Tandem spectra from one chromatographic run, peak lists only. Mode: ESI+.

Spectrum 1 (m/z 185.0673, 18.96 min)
100.9568/100; 104.9569/26; 107.9738/7; 120.9571/19; 127.0724/4; 160.9065/22; 167.9255/23.

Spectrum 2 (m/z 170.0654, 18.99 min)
100.9653/97; 102.9532/100; 108.9661/25; 110.0098/58; 111.9784/22; 125.9651/25; 129.9636/73; 134.8864/11; 142.9233/28; 152.0104/9; 157.8526/8.

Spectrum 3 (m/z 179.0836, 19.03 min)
100.9564/5; 101.0195/100; 102.0202/8; 102.0860/10; 103.0201/16; 104.0137/5; 106.9704/5; 120.9539/5; 124.9504/15; 135.0145/4.

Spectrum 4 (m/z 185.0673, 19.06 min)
100.0127/4; 100.9570/100; 102.9307/35; 105.9562/16; 106.9862/16; 110.9523/7; 120.9644/6; 127.9336/11; 129.0689/22; 129.9678/6; 159.9139/26; 169.2115/8; 170.9081/19; 174.1782/5.

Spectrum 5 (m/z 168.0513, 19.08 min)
100.9539/20; 101.9506/37; 109.9638/22; 112.9715/53; 113.0254/100; 119.9518/39; 124.9532/21; 129.9625/50; 136.1316/12; 141.9575/24; 160.9140/19.

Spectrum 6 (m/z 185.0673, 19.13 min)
100.9561/100; 101.9626/43; 102.9472/65; 108.0303/4; 113.9164/7; 120.9212/13; 130.1637/50; 132.9171/18; 142.9396/12.

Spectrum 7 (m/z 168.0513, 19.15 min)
122.9592/41; 123.9290/100; 130.9559/32; 140.8633/11; 144.1819/8; 148.1543/7.

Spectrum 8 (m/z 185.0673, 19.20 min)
100.9587/100; 101.9516/9; 102.9317/42; 104.9507/24; 110.9322/21; 122.9369/11; 124.9365/17; 127.9412/15; 129.9775/6; 142.9225/13; 143.9260/14; 144.9257/28; 158.0311/10; 161.9362/6; 174.8823/4; 178.9277/8; 182.9265/23.

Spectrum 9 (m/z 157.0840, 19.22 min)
100.9589/54; 101.1322/8; 102.9513/100; 105.0333/48; 108.9651/31; 119.9341/8; 120.9609/43; 140.9311/56; 152.9515/21.

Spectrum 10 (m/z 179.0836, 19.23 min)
100.9561/5; 101.0177/100; 102.9495/5; 103.0154/10; 104.0042/5; 105.9571/6; 106.9842/5; 108.9606/8; 120.9648/11; 166.0704/7.

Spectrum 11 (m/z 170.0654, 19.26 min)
100.9526/100; 102.9490/59; 103.9619/43; 103.9911/12; 104.9539/55; 109.1340/10; 112.9650/15; 127.9671/44; 128.0601/11; 129.9643/17; 141.0588/23; 145.0516/14; 160.9165/12.

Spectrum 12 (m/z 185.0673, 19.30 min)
100.9562/100; 101.9584/13; 102.0154/22; 102.9512/31; 104.9577/10; 105.0552/8; 110.0098/10; 120.9535/44; 122.9594/6; 128.0557/7; 130.1614/6; 130.9570/24; 130.9889/5; 152.9609/32.

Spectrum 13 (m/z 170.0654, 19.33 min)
100.9536/100; 102.9516/66; 103.0030/6; 103.9710/11; 106.9648/16; 116.0572/7; 118.1555/9; 120.9991/33; 122.9942/20; 139.8841/6; 140.9426/8; 155.8932/20; 157.8846/30.

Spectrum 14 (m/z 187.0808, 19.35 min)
100.9543/100; 101.9676/72; 102.0307/17; 102.0927/21; 102.9589/17; 104.9643/14; 109.8843/11; 118.0667/24; 120.9422/70; 132.0487/21; 145.9064/24; 170.9924/13; 177.8250/12; 182.8986/24.

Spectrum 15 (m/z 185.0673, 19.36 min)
100.1158/5; 100.9562/100; 102.9590/9; 103.0330/5; 103.9598/8; 106.9630/28; 109.0697/11; 110.9487/32; 112.9715/6; 116.9698/21; 118.9624/17; 120.9474/22; 124.9467/21; 127.0119/7; 146.1447/9; 161.9239/8; 166.9792/23; 172.0919/4.

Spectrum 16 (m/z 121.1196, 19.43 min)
100.0509/9; 103.0871/8; 105.0676/33; 106.0709/100.

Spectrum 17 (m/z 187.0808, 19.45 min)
100.9549/100; 101.0182/31; 101.0676/4; 101.9600/7; 102.9533/26; 104.9482/8; 105.0451/8; 109.9764/19; 117.9612/4; 122.9462/16; 128.9619/11; 130.9590/6; 132.1612/8; 132.9624/10; 140.9297/4; 164.9294/13.

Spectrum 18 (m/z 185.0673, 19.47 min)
100.1259/6; 100.9574/100; 102.9303/37; 104.9731/12; 105.0086/7; 106.9640/17; 110.9753/5; 122.9371/38; 125.9311/5; 140.9482/13; 142.9342/5.

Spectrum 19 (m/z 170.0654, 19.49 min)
100.9603/50; 102.9479/100; 105.9652/61; 108.1151/13; 111.0585/8; 111.9594/39; 113.9629/49; 115.0541/32; 129.9604/16; 133.0284/36; 137.9141/11; 138.1760/10.

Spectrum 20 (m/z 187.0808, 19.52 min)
100.9577/100; 101.0095/21; 101.9613/17; 101.9835/9; 103.9582/44; 104.9401/32; 105.0682/16; 106.9638/29; 108.9243/25; 108.9637/12; 110.8702/6; 111.0820/6; 128.9625/10; 149.9153/5; 160.9219/62; 161.9268/23; 170.9333/8; 174.7982/5; 182.8577/5.

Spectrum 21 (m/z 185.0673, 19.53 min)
100.9567/100; 101.9599/5; 102.0424/25; 102.9439/29; 103.0482/7; 104.9411/9; 107.0506/12; 112.9718/7; 120.0602/6; 120.9542/52; 122.9365/25; 130.9244/8; 142.9292/10.

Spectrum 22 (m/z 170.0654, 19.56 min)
103.9573/100; 111.0062/9; 111.9878/38; 123.9309/24; 137.9007/27; 138.9559/22; 140.9320/20; 149.1176/12; 163.8670/9; 166.9628/22.

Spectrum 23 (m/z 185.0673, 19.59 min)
100.9573/100; 101.9482/13; 102.0192/4; 104.9601/27; 112.9635/10; 118.0078/26; 123.9855/9; 132.9596/23; 139.0956/8; 142.9311/7.

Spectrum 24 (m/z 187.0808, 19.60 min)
100.9552/100; 101.0306/5; 102.9478/4; 103.9601/26; 103.9886/6; 109.9613/25; 117.0550/63; 124.9524/8; 145.8803/11; 146.9368/24; 152.9252/25.

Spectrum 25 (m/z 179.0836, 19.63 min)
100.9587/15; 101.0182/100; 102.9608/12; 103.0162/47; 107.9596/9; 122.0218/6; 122.9613/16; 131.8968/11; 138.9649/5; 148.9572/8; 151.0517/5.

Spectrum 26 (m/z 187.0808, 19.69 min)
100.9565/100; 101.9549/26; 103.9575/19; 104.0460/32; 105.9508/6; 123.1003/4; 124.9568/21; 132.1024/12; 158.8928/11; 160.9158/8; 161.9198/8; 161.9491/4; 167.1364/5; 180.9169/6.

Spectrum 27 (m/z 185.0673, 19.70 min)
100.9548/100; 101.9533/7; 102.9625/5; 104.9567/9; 109.0119/7; 116.9993/10; 120.9503/10; 122.9475/14; 125.9310/11; 127.0508/11; 130.0822/15; 144.9328/5; 160.9832/20; 164.9268/13.

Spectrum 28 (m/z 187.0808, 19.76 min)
100.9602/59; 101.9587/16; 102.0463/38; 102.9455/59; 103.9528/9; 103.9784/7; 106.0192/13; 108.0569/6; 115.0570/17; 117.0711/18; 122.9493/6; 124.8349/5; 126.9456/33; 127.0519/27; 128.9572/36; 149.1920/16; 150.8408/100; 160.9269/15.

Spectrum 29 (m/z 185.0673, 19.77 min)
100.9561/100; 102.9283/9; 103.9346/11; 104.9231/13; 111.9471/14; 113.9724/7; 116.1343/5; 118.9206/10; 120.9508/32; 128.9627/29; 136.8627/5; 142.9338/27; 142.9676/7; 143.9477/18; 145.8298/7; 153.2027/5; 163.8110/6; 172.8859/37; 180.8960/47.

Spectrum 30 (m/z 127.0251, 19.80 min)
103.8649/73; 118.1167/100; 121.1163/68; 121.8221/58; 123.5721/58.

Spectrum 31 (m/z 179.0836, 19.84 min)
101.0179/100; 102.0159/16; 102.0942/5; 102.9433/14; 103.0138/46; 121.0636/5; 122.0919/6; 127.9393/6; 164.1431/5.

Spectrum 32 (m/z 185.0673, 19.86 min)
100.9579/100; 101.0168/5; 101.1038/4; 102.0155/34; 102.9463/22; 103.9434/5; 109.9676/20; 110.9341/9; 127.0967/5; 128.0484/7; 142.8925/4; 142.9240/24; 161.9126/10; 162.9200/24; 171.2069/5.

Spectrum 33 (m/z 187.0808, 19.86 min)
100.9573/67; 102.9628/54; 103.0912/4; 103.9508/83; 104.8871/25; 104.9366/49; 104.9701/100; 106.9721/22; 110.9652/17; 115.0530/8; 115.9491/7; 117.8742/4; 121.9438/28; 127.9330/13; 132.9180/40; 140.9592/12; 144.9481/4; 154.9436/21; 154.9792/7; 180.8470/6; 182.0777/5.

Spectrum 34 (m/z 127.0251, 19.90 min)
122.9647/100.

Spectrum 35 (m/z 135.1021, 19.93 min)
104.9517/29; 106.0657/100; 108.9453/7; 130.9400/5.

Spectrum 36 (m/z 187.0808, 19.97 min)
100.9549/51; 101.9596/16; 102.9573/100; 102.9954/27; 103.9547/74; 104.9405/12; 113.9608/8; 117.0147/36; 127.9311/52; 129.9681/41; 141.9636/29; 142.1320/5; 142.9275/36; 144.9619/18; 168.0682/5; 172.8908/9; 180.9003/27.

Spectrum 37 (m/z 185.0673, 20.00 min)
100.9577/100; 102.9415/54; 104.9020/12; 109.0715/9; 120.0161/7; 120.9570/28; 123.9372/11; 124.9457/22; 128.9621/4; 131.9040/44; 142.9391/5.

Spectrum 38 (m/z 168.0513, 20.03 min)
101.0200/33; 102.9504/99; 107.0135/49; 110.9618/92; 112.0078/41; 118.9733/14; 121.9241/53; 126.0394/13; 126.9241/62; 131.8383/14; 149.0477/13; 162.9214/100.

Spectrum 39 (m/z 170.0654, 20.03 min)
100.9546/39; 102.9406/51; 103.0466/11; 108.9954/100; 125.9703/17; 129.0545/35; 132.8992/54; 140.9438/14; 143.9066/12; 163.8955/11.

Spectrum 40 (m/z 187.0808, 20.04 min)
100.9594/100; 101.0048/5; 101.8936/5; 101.9523/42; 102.9430/56; 103.9706/13; 104.9257/50; 104.9494/21; 106.9644/10; 108.0432/50; 108.9592/10; 109.9637/5; 114.9467/36; 120.9551/8; 121.0144/8; 121.8682/4; 127.9102/20; 128.8713/10; 128.9624/30; 142.9366/32; 144.9348/18; 161.8756/4; 172.1143/14; 174.0740/6; 180.9078/15.

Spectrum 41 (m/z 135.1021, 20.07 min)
108.0819/33; 117.9557/14; 118.9700/8; 120.0767/100; 121.0799/57; 122.0632/64.

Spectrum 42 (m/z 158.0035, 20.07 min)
100.9555/16; 106.9463/100; 107.0326/27; 113.9305/14; 117.0620/18; 149.0964/7.

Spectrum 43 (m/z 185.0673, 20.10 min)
100.9535/100; 102.9270/10; 103.9602/8; 104.1010/5; 104.9005/15; 106.9640/45; 107.8744/6; 110.9525/10; 112.9193/18; 112.9591/12; 120.9480/59; 126.9313/13; 129.9242/22; 131.9614/27; 134.1023/7; 138.9484/14; 141.9451/6; 142.9355/17; 152.9772/5; 156.8981/5.

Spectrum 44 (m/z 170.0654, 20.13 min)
100.9625/87; 102.9509/100; 113.9676/21; 122.9475/38; 130.0650/54; 130.1220/13; 137.8402/8; 139.9315/8; 155.0397/8; 162.0966/11.

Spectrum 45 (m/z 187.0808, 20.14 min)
100.9587/100; 101.0517/10; 101.0691/5; 101.8528/7; 102.9606/52; 102.9951/45; 103.0325/30; 103.9541/24; 104.9553/19; 108.9569/10; 112.9426/6; 112.9679/10; 116.0525/14; 117.0560/45; 117.0842/11; 122.9517/11; 124.9481/20; 129.9200/19; 134.9668/24; 144.9271/6; 161.2082/4; 173.9366/18; 174.0708/13; 174.8816/30.

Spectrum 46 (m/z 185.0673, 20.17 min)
100.9576/100; 102.0906/34; 102.9446/71; 103.0161/21; 104.9282/40; 108.9670/23; 113.0643/22; 116.9656/19; 119.9706/25; 126.1608/11; 128.9603/18; 143.9299/42.

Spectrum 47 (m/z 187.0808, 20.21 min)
100.9262/45; 100.9563/82; 101.0244/8; 101.1146/11; 102.0890/80; 102.9658/35; 104.9327/58; 104.9913/11; 106.9655/81; 109.9590/35; 114.9684/11; 116.9663/69; 122.9341/100; 122.9755/22; 124.1519/8; 124.9590/77; 126.9347/39; 128.9560/55; 130.9688/29; 144.9200/50; 162.9354/58; 169.9255/45; 171.9918/9; 179.8729/7; 180.9023/44.

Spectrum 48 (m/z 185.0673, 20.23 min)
100.9566/100; 101.1349/11; 101.9543/38; 102.9316/24; 102.9880/61; 104.0074/22; 119.0892/8; 119.9533/9; 127.0133/12; 142.9354/35; 144.0662/36; 147.0072/8; 152.9254/37; 159.9751/9; 166.9142/22; 180.8936/42.

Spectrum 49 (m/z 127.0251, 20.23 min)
118.3346/12; 122.9627/100.

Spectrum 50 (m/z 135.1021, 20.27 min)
102.0261/11; 103.0128/30; 106.0647/30; 107.0801/36; 120.0770/100.

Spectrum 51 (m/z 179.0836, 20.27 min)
100.9518/7; 101.0176/100; 102.0186/22; 102.0888/15; 102.9415/6; 103.0129/38; 104.9549/7; 120.9651/7; 122.0885/6; 129.9678/16.

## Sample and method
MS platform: 6530 QTOF/MS
Sample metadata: run type: blank
Title: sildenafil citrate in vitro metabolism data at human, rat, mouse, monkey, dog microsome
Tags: sildenafil, liver microsome, metabolite, metabolism
